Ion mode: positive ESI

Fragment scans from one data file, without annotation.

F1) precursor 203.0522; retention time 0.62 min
    50.7602	1
    203.0522	100

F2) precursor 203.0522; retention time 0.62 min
    70.0031	2
    98.0073	2
    104.9574	2
    108.9477	2
    145.1121	2
    168.9322	2
    176.9948	2
    184.2240	2
    191.1883	2
    203.0527	100

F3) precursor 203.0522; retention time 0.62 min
    70.9457	1
    71.0231	2
    75.0420	2
    96.9865	2
    135.1252	2
    164.0322	2
    179.2159	2
    190.8580	2
    196.2354	2
    203.0523	100

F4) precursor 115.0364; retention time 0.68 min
    70.0652	100

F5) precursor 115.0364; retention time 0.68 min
    65.1702	17
    70.0651	100
    115.0365	78

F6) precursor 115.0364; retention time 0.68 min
    69.0707	7
    70.0652	14
    70.9794	7
    115.0367	100

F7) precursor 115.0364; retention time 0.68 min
    69.0699	9
    70.0653	20
    95.0781	7
    115.0369	100

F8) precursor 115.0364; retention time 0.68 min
    50.9664	9
    63.9750	11
    69.0702	12
    115.0363	100

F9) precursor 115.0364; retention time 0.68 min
    69.0336	10
    70.0656	14
    115.0371	100

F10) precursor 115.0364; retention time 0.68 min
    58.0790	12
    69.0701	13
    70.0655	19
    115.0366	100

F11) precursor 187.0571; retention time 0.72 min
    94.1680	2
    187.0575	100

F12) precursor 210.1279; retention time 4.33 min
    148.1058	8
    149.0787	12
    150.0850	47
    151.0912	19
    163.1169	4
    164.1237	4
    191.0891	27
    192.0954	100
    193.1016	43
    210.1280	4

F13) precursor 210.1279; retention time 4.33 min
    149.0788	11
    149.9600	13
    150.0846	46
    151.0393	9
    151.0912	19
    182.0812	11
    183.9112	14
    191.0886	26
    192.0959	100
    193.1012	41

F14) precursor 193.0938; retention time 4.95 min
    193.0944	100

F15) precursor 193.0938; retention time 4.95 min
    118.9419	1
    193.0943	100

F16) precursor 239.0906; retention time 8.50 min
    89.0592	10
    119.0853	26
    133.0875	7
    165.0858	8
    179.0704	100
    179.1039	10
    193.0864	84
    215.7943	6
    221.0811	19
    225.0393	10

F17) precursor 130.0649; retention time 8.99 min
    103.0538	1
    130.0649	100

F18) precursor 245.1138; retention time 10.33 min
    53.0058	1
    234.2053	1
    245.1143	100

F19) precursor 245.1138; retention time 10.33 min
    245.1153	100
    245.2076	1

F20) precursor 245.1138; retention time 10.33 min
    56.9656	11
    84.9600	24
    183.9118	78
    199.9444	31
    213.9602	18
    217.9549	36
    230.9288	12
    231.0485	11
    231.9698	14
    245.1174	100

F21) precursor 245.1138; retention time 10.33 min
    61.2753	1
    245.1136	100

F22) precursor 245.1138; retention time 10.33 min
    84.9592	5
    183.9123	17
    185.9279	4
    199.9435	8
    201.9221	2
    213.9572	8
    217.0768	2
    217.9527	8
    231.9672	4
    245.1141	100

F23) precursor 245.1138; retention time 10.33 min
    58.0650	5
    106.0875	6
    169.9329	5
    183.9114	10
    213.9576	4
    217.9516	9
    228.0589	6
    228.2312	5
    231.9697	6
    245.1142	100

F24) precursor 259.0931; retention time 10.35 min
    165.4141	1
    259.0930	100

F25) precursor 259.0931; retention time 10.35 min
    84.9593	5
    159.0136	2
    182.9063	4
    200.9183	6
    202.9115	3
    223.0625	8
    241.0743	21
    244.9283	5
    245.1096	4
    259.0906	100

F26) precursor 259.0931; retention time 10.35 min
    84.9596	21
    182.9072	13
    200.9174	15
    202.9112	14
    213.0807	13
    231.0911	8
    241.0738	11
    244.9283	14
    245.0557	8
    259.0919	100

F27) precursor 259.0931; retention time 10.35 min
    84.9592	28
    182.9082	19
    200.9178	26
    202.9122	16
    213.0798	23
    231.0883	27
    241.0757	21
    244.9257	20
    245.0567	10
    259.0909	100

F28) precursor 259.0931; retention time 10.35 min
    259.0937	100

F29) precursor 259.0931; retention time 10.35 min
    84.9593	3
    185.0473	2
    213.0803	2
    223.0650	7
    227.0971	2
    230.9721	3
    231.0914	2
    241.0735	18
    245.1076	2
    259.0904	100

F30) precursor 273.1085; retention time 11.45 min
    273.1094	100
